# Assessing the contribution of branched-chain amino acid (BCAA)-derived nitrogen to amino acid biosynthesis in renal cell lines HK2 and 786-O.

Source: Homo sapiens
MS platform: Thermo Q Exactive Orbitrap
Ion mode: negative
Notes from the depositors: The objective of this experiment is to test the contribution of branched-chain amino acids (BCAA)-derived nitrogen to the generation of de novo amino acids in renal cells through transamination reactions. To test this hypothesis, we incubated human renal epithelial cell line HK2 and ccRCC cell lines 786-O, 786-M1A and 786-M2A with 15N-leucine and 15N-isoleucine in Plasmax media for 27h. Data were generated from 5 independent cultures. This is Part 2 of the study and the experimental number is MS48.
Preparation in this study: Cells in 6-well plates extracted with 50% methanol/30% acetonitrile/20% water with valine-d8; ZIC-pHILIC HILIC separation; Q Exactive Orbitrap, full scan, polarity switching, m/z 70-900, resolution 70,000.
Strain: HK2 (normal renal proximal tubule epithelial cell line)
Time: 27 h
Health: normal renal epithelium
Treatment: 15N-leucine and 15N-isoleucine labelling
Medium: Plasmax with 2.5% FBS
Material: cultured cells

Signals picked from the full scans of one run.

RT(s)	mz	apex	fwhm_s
689	227.936	8.9e4	10
690	134.047	6.6e5	15
690	84.009	6.2e5	160
690	349.161	1.9e5	10
690	259.022	1.3e5	18
690	428.025	1.3e5	10
690	222.914	1.2e5	25
690	134.961	1.0e5	64
690	166.996	1.0e5	9
690	219.164	9.8e4	60
690	298.113	8.9e4	10
690	178.815	8.7e4	30
690	222.061	6.6e4	6
690	149.060	6.4e4	81
690	88.004	6.0e4	55
691	487.099	7.6e5	10
691	258.981	4.8e5	16
691	221.012	2.9e5	10
691	239.022	2.4e5	9
691	125.024	2.0e5	10
691	92.021	1.8e5	276
691	141.019	1.6e5	10
691	239.076	1.5e5	9
691	117.928	1.4e5	23
691	241.030	1.1e5	9
691	159.029	1.0e5	9
691	257.033	8.5e4	9
691	188.939	8.3e4	23
691	120.045	8.3e4	48
691	177.040	7.1e4	26
691	219.048	7.0e4	9
691	140.978	7.0e4	31
691	245.027	6.5e4	12
691	258.920	6.4e4	37
691	299.014	5.9e4	5
692	215.032	8.1e5	10
692	260.979	4.9e5	15
692	417.187	3.5e5	10
692	278.980	3.1e5	12
692	125.899	2.9e5	10
